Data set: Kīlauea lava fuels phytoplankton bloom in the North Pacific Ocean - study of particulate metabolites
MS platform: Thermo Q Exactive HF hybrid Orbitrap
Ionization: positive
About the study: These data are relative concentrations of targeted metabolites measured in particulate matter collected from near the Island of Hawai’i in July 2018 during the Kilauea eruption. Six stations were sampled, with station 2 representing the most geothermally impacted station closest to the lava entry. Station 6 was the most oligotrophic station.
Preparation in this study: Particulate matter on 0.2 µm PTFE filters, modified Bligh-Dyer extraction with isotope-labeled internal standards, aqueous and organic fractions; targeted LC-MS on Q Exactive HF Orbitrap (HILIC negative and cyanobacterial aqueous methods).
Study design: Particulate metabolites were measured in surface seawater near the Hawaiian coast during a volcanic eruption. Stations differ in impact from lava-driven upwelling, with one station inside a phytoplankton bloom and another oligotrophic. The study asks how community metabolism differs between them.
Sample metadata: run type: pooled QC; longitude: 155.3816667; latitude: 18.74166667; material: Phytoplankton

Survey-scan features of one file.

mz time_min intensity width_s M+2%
102.0916 8.76 6.3e4 2 -
102.0431 8.76 4.8e4 2 -
188.5634 8.76 2.0e5 5 -
195.1016 8.78 1.6e5 16 -
156.9906 8.78 1.8e5 1 -
126.0055 8.78 6.7e4 19 -
183.9883 8.78 4.5e4 4 -
304.6903 8.78 4.2e4 3 -
209.0767 8.79 8.5e4 11 -
102.3006 8.79 3.5e4 13 -
111.0235 8.79 3.1e4 5 -
181.0477 8.80 1.4e5 5 -
113.0170 8.80 3.6e4 26 -
222.6270 8.81 6.0e4 8 -
95.0496 8.81 1.8e5 2 -
290.9636 8.82 3.3e4 34 -
111.0206 8.82 5.1e5 7 -
95.0496 8.83 1.7e5 2 -
94.5469 8.83 7.8e4 1 -
167.0703 8.84 6.1e4 16 -
183.9885 8.84 3.6e4 4 -
141.0221 8.84 3.3e4 9 -
156.9907 8.85 1.8e5 2 -
288.2533 8.85 3.5e4 4 -
102.0272 8.85 8.9e4 11 -
122.5383 8.85 4.7e4 4 -
144.9704 8.85 4.4e4 13 -
139.0068 8.85 4.1e4 9 -
149.0597 8.85 3.2e4 50 -
111.0205 8.86 5.2e5 5 -
222.6271 8.86 5.7e4 2 -
102.0917 8.86 8.5e4 7 -
214.0693 8.86 3.2e4 10 -
181.0477 8.87 1.4e5 3 -
334.8716 8.87 4.7e4 5 -
103.0323 8.87 1.5e5 2 -
140.0212 8.88 5.0e5 436 -
94.5461 8.88 1.3e5 5 -
111.5222 8.88 5.2e4 12 -
209.5729 8.88 4.1e4 3 -
183.9880 8.88 3.5e4 2 -
209.0766 8.89 7.7e4 3 -
188.5633 8.90 1.7e5 2 -
102.0274 8.90 8.1e4 5 -
141.9835 8.90 4.8e4 17 -
230.2479 8.90 8.7e4 4 -
277.1798 8.90 8.5e4 3 -
156.9906 8.91 1.9e5 7 -
295.1904 8.91 8.7e4 3 -
102.0916 8.91 6.2e4 2 -
267.1591 8.91 3.2e4 2 -
123.0405 8.92 5.1e5 7 -
95.0496 8.92 1.6e5 3 -
183.9885 8.93 4.3e4 9 -
131.0351 8.93 3.7e4 11 -
111.0205 8.94 4.5e5 4 -
188.5634 8.95 2.0e5 3 -
109.5220 8.95 1.9e5 83 -
244.2272 8.95 6.6e4 4 -
200.9913 8.95 4.6e4 13 -
109.0420 8.97 1.0e5 108 -
209.0365 8.97 4.2e4 27 -
164.1008 8.97 3.7e4 3 -
139.0071 8.97 3.5e4 8 -
198.0171 8.97 3.2e4 3 -
193.1020 8.97 1.9e5 3 -
136.0999 8.97 5.4e4 3 -
355.1751 8.97 4.9e4 5 -
111.5221 8.97 4.8e4 4 -
135.0966 8.98 5.5e5 3 -
192.0957 8.98 5.0e5 3 4
313.1786 8.98 1.4e5 3 -
359.2428 8.98 1.3e5 3 -
134.0903 8.98 9.6e4 3 -
307.0964 8.98 7.8e4 4 -
231.1380 8.98 4.0e4 3 -
249.1485 8.98 3.9e4 4 -
315.1877 8.98 9.5e4 3 -
251.1278 8.98 3.4e4 6 -
156.9906 8.99 1.9e5 3 -
200.5633 8.99 3.3e4 3 -
111.0205 9.00 4.2e5 1 -
218.1571 9.00 3.9e4 20 -
102.0916 9.01 8.0e4 3 -
122.5567 9.01 4.2e4 6 -
94.5459 9.01 1.3e5 4 -
111.5221 9.01 5.6e4 3 -
123.0405 9.02 5.2e5 2 -
221.0767 9.02 1.0e5 10 -
144.9949 9.02 3.7e4 8 -
110.5220 9.03 6.7e5 527 -
223.9884 9.03 2.7e5 365 -
156.9906 9.03 1.8e5 2 -
102.0916 9.03 6.9e4 1 -
99.0140 9.03 3.1e4 6 -
181.0414 9.04 4.0e4 26 -
90.5264 9.05 5.9e5 111 -
157.0285 9.05 2.9e5 374 -
113.0359 9.05 1.6e5 9 -
112.0374 9.05 4.9e4 5 -
95.0496 9.05 2.2e5 5 -
167.5484 9.05 9.8e4 7 -
94.5471 9.05 8.6e4 4 -
154.0049 9.05 6.0e4 344 -
131.0348 9.05 4.2e4 3 -
293.9303 9.05 3.1e4 9 -
111.5411 9.06 5.0e5 7 -
185.0234 9.06 2.3e5 498 -
188.5634 9.06 2.3e5 5 -
102.0275 9.06 9.2e4 11 -
222.6279 9.06 9.1e4 3 -
212.0323 9.06 8.9e4 327 -
122.5384 9.06 6.0e4 9 -
296.2559 9.06 5.0e4 3 -
183.9882 9.06 4.7e4 4 -
123.0405 9.06 5.2e5 37 -
224.0117 9.06 1.3e5 328 -
209.0766 9.06 1.2e5 8 -
273.1055 9.06 1.1e5 2 -
275.4493 9.06 1.1e5 2 -
111.5380 9.06 9.9e4 5 -
102.0916 9.06 7.7e4 2 -
256.2632 9.06 6.8e4 4 -
102.0414 9.06 6.6e4 2 -
143.5621 9.06 4.1e4 12 -
179.1260 9.06 3.4e4 30 -
109.0227 9.07 5.4e5 492 -
117.0281 9.07 5.1e4 3 -
274.0348 9.07 4.4e4 4 -
179.0141 9.07 4.3e4 48 -
146.5186 9.07 3.7e4 41 -
182.0270 9.07 3.5e4 21 -
156.9906 9.08 1.7e5 2 -
103.5323 9.08 5.5e4 9 -
141.9835 9.08 4.9e4 17 -
200.9912 9.08 4.3e4 24 -
188.5634 9.08 2.2e5 5 -
186.2216 9.08 1.3e5 5 -
227.2005 9.08 4.2e4 8 -
187.1263 9.08 3.2e4 18 -
209.5730 9.09 4.1e4 12 -
196.1516 9.09 3.4e4 16 -
102.0916 9.10 6.6e4 2 -
183.9885 9.10 4.9e4 11 -
214.9861 9.10 5.3e4 6 -
199.0536 9.10 4.4e4 11 -
141.0910 9.10 3.3e4 49 -
143.0108 9.11 2.8e5 416 -
215.9800 9.11 2.3e5 215 -
209.0766 9.11 1.2e5 4 -
111.0206 9.11 4.5e5 4 -
184.0373 9.11 8.0e4 297 -
382.0566 9.11 3.6e4 3 -
156.9906 9.12 1.6e5 2 -
94.5459 9.12 1.1e5 9 -
122.5571 9.12 5.0e4 4 -
144.9943 9.12 4.8e4 5 -
272.2221 9.12 5.3e4 3 -
254.2115 9.12 4.3e4 2 -
222.6281 9.13 6.5e4 7 -
95.0496 9.14 1.8e5 1 -
214.0697 9.14 3.4e4 5 -
99.0140 9.15 3.1e4 2 -
276.9889 9.17 5.4e4 125 -
274.0897 9.17 3.7e4 4 -
156.9906 9.17 1.7e5 2 -
94.5463 9.17 1.1e5 5 -
111.0206 9.18 4.6e5 5 -
102.3006 9.18 3.5e4 14 -
188.5634 9.18 2.1e5 2 -
144.9943 9.18 5.1e4 8 -
139.0060 9.18 3.7e4 11 -
99.0141 9.18 3.2e4 23 -
209.0767 9.19 8.5e4 4 -
103.9559 9.19 2.2e5 78 -
95.0496 9.19 1.9e5 4 -
102.0272 9.19 8.6e4 4 -
318.3004 9.21 5.3e5 3 -
102.0916 9.21 6.9e4 2 -
130.1591 9.21 3.3e4 34 -
169.0088 9.21 5.9e4 27 -
249.1849 9.21 3.3e4 10 -
111.0205 9.22 4.9e5 2 -
295.1904 9.22 7.1e4 5 -
113.5176 9.22 3.5e4 4 -
115.0158 9.22 3.4e4 19 -
267.1228 9.22 3.2e4 2 -
156.9906 9.22 1.8e5 3 -
288.2533 9.22 6.3e4 3 -
103.0322 9.23 1.9e5 30 -
95.0496 9.23 1.7e5 4 -
341.1959 9.23 5.2e4 3 -
111.0206 9.23 4.5e5 5 -
286.9419 9.24 1.7e5 493 -
321.2425 9.24 3.8e4 2 -
124.0431 9.25 5.6e4 2 -
113.0170 9.25 4.4e4 22 -
156.9906 9.25 1.7e5 3 -
94.5462 9.26 1.1e5 7 -
90.5074 9.27 3.3e4 39 -
102.0917 9.27 6.7e4 3 -
194.0215 9.28 6.6e4 254 -
122.5562 9.28 6.0e4 9 -
144.9944 9.28 5.3e4 5 -
139.0293 9.28 4.3e4 11 -
95.0496 9.29 1.5e5 2 -
141.0139 9.29 9.6e4 351 -
244.2636 9.29 9.1e4 4 -
102.0916 9.29 6.7e4 1 -
267.1720 9.29 4.1e4 8 -
183.9883 9.29 3.7e4 3 -
131.0350 9.29 4.9e4 5 -
415.2116 9.30 4.4e4 3 -
141.9835 9.30 4.0e4 3 -
209.0767 9.30 7.5e4 8 -
97.5148 9.30 4.1e4 23 -
98.9846 9.31 8.5e4 10 -
122.5571 9.32 5.0e4 4 -
111.0204 9.32 4.0e5 2 -
574.3257 9.33 3.4e4 2 -
181.0478 9.33 1.8e5 10 -
102.0917 9.33 6.9e4 2 -
140.0107 9.33 3.9e4 9 -
156.9906 9.34 1.7e5 7 -
101.7688 9.34 3.6e4 2 -
218.1571 9.34 3.1e4 14 -
111.0206 9.35 4.9e5 4 -
321.2425 9.35 4.3e4 4 -
188.5634 9.35 1.8e5 4 -
276.9131 9.35 1.7e5 483 -
254.2478 9.35 9.5e4 3 -
102.0916 9.35 5.4e4 1 -
95.0496 9.36 1.6e5 2 -
94.5459 9.36 1.2e5 6 -
200.2373 9.36 4.5e4 4 -
227.2005 9.36 3.7e4 4 -
104.5324 9.37 6.8e4 6 -
222.6291 9.37 5.6e4 9 -
183.9885 9.38 4.2e4 12 -
111.0206 9.38 4.4e5 4 -
95.0496 9.39 1.5e5 7 -
113.0359 9.40 1.0e5 17 -
243.1955 9.40 4.0e4 4 -
102.0272 9.41 1.0e5 17 -
102.0917 9.41 7.4e4 3 -
122.5384 9.41 6.2e4 23 -
144.9706 9.41 5.5e4 15 -
139.0057 9.41 4.5e4 3 -
188.5633 9.41 1.5e5 2 -
209.0767 9.41 8.7e4 5 -
131.0350 9.41 3.7e4 8 -
125.0454 9.42 7.0e4 2 -
288.2533 9.44 1.6e5 4 -
122.5564 9.44 5.5e4 10 -
151.0051 9.44 4.0e4 3 -
139.0288 9.44 3.6e4 10 -
111.0235 9.44 3.3e4 4 -
90.0088 9.44 3.2e4 3 -
327.0079 9.45 4.4e4 3 -
368.0346 9.45 3.1e4 2 -
103.9559 9.45 2.2e5 7 -
225.0295 9.46 2.5e5 498 -
188.5634 9.46 1.8e5 2 -
94.5461 9.46 1.0e5 4 -
111.5219 9.47 4.6e4 4 -
102.0429 9.49 5.0e4 3 -
222.6292 9.49 3.7e4 2 -
288.2897 9.50 7.4e4 4 -
321.2424 9.50 5.5e4 2 -
278.9101 9.51 1.1e5 375 -
111.0206 9.51 4.6e5 7 -
156.9907 9.52 1.7e5 5 -
102.0917 9.53 7.1e4 4 -
264.9644 9.54 3.3e4 8 -
111.0206 9.55 4.5e5 8 -
188.5634 9.55 1.9e5 8 -
218.1570 9.55 3.3e4 7 -
95.0496 9.55 1.4e5 2 -
211.1693 9.55 5.0e4 10 -
266.8843 9.56 6.4e4 349 -
131.0350 9.56 3.7e4 8 -
99.0140 9.56 3.4e4 8 -
102.0916 9.56 7.4e4 2 -
292.9592 9.56 6.2e4 228 -
94.5463 9.57 1.0e5 10 -
129.5551 9.57 7.5e4 58 -
102.0275 9.57 9.1e4 11 -
183.9885 9.57 3.7e4 5 -
119.0857 9.58 6.3e4 2 -
90.0089 9.58 3.6e4 7 -
223.0636 9.58 4.0e4 3 -
111.0236 9.58 3.5e4 3 -
415.2116 9.59 8.3e5 3 4
460.2695 9.59 2.8e5 3 -
156.9906 9.59 1.8e5 3 -
281.1384 9.59 5.0e4 3 -
268.1094 9.59 4.0e4 1 -
90.5075 9.59 3.9e4 10 -
135.0805 9.59 3.2e4 3 -
432.2382 9.59 4.9e5 3 -
95.0496 9.59 1.5e5 3 -
437.1936 9.59 4.6e4 3 -
297.2425 9.59 4.2e4 4 -
119.0858 9.60 6.8e4 2 -
214.0697 9.61 3.3e4 6 -
94.5461 9.61 1.1e5 3 -
328.1418 9.62 3.3e4 3 -
258.2792 9.62 1.9e5 3 -
111.5222 9.62 4.6e4 15 -
200.9913 9.62 4.4e4 18 -
251.1642 9.63 3.7e4 3 -
288.2897 9.64 1.4e5 3 -
95.0496 9.65 1.3e5 2 -
146.5186 9.65 3.4e4 18 -
94.5462 9.66 1.0e5 6 -
102.0917 9.66 7.8e4 8 -
233.1901 9.67 6.6e4 6 -
102.0275 9.67 1.0e5 4 -
139.0073 9.67 3.9e4 8 -
183.9885 9.67 3.6e4 6 -
95.0496 9.68 1.3e5 2 -
293.2112 9.68 7.3e4 3 -
122.5383 9.68 5.5e4 12 -
144.9709 9.68 5.4e4 10 -
131.0351 9.68 3.7e4 17 -
111.0206 9.69 4.5e5 5 -
95.0443 9.70 1.4e5 26 -
222.6271 9.70 6.1e4 7 -
282.2065 9.70 3.2e4 3 -
188.5634 9.71 2.0e5 6 -
156.9907 9.71 1.6e5 5 -
102.0411 9.71 1.1e5 11 -
122.5563 9.71 6.1e4 7 -
325.2010 9.71 5.7e4 4 -
144.9934 9.71 5.2e4 6 -
139.0288 9.71 3.9e4 11 -
102.0917 9.72 7.5e4 6 -
169.0088 9.73 5.6e4 19 -
183.9885 9.73 3.5e4 3 -
156.9906 9.74 1.5e5 1 -
94.5464 9.74 1.2e5 9 -
139.0061 9.74 3.4e4 4 -
102.0276 9.74 9.1e4 4 -
149.0598 9.74 9.0e4 3 -
111.5222 9.74 4.3e4 7 -
188.5635 9.75 1.7e5 2 -
214.2530 9.75 8.5e4 3 -
111.0205 9.75 4.4e5 2 -
172.9564 9.75 4.4e5 284 -
139.0063 9.75 3.3e4 5 -
220.0789 9.78 3.5e4 37 -
293.2111 9.79 8.6e4 3 -
209.0765 9.79 4.8e4 1 -
180.0219 9.79 3.4e4 9 -
156.9907 9.80 1.7e5 7 -
183.9885 9.80 3.8e4 6 -
332.2795 9.80 3.8e4 3 -
297.2425 9.80 3.7e4 3 -
99.0140 9.80 3.3e4 5 -
111.0206 9.81 4.7e5 14 -
95.0496 9.81 1.4e5 3 -
200.9912 9.81 3.7e4 6 -
101.9800 9.81 3.1e4 9 -
94.5460 9.81 1.4e5 5 -
279.2319 9.81 4.1e4 3 -
102.0275 9.82 9.8e4 5 -
139.0067 9.83 3.8e4 5 -
188.5634 9.83 1.8e5 6 -
95.0496 9.84 1.5e5 2 -
141.9835 9.85 5.2e4 87 -
111.5210 9.85 3.4e4 3 -
222.6286 9.86 5.7e4 9 -
209.1536 9.86 4.4e4 6 -
280.1908 9.87 2.1e5 3 -
156.9906 9.87 1.5e5 3 -
95.0496 9.87 1.4e5 2 -
209.0767 9.87 9.0e4 6 -
139.0067 9.87 3.7e4 4 -
113.0170 9.87 3.5e4 16 -
179.1430 9.87 3.3e4 5 -
267.1720 9.87 3.5e4 4 -
102.0917 9.89 9.3e4 10 -
111.5220 9.89 3.9e4 4 -
330.2639 9.89 3.8e4 3 -
188.5634 9.89 1.7e5 2 -
157.9874 9.90 3.5e4 26 -
209.0767 9.91 9.1e4 7 -
200.2009 9.91 6.3e4 4 -
102.0258 9.91 4.1e4 2 -
123.0405 9.92 4.7e5 201 -
94.5462 9.92 1.2e5 5 -
139.0062 9.94 3.7e4 7 -
94.5460 9.94 1.2e5 5 -
102.0271 9.94 9.2e4 5 -
111.5222 9.94 4.5e4 7 -
122.5384 9.95 5.8e4 13 -
144.9709 9.95 5.3e4 21 -
222.6289 9.95 4.4e4 3 -
183.9882 9.95 3.8e4 2 -
95.0496 9.95 1.2e5 4 -
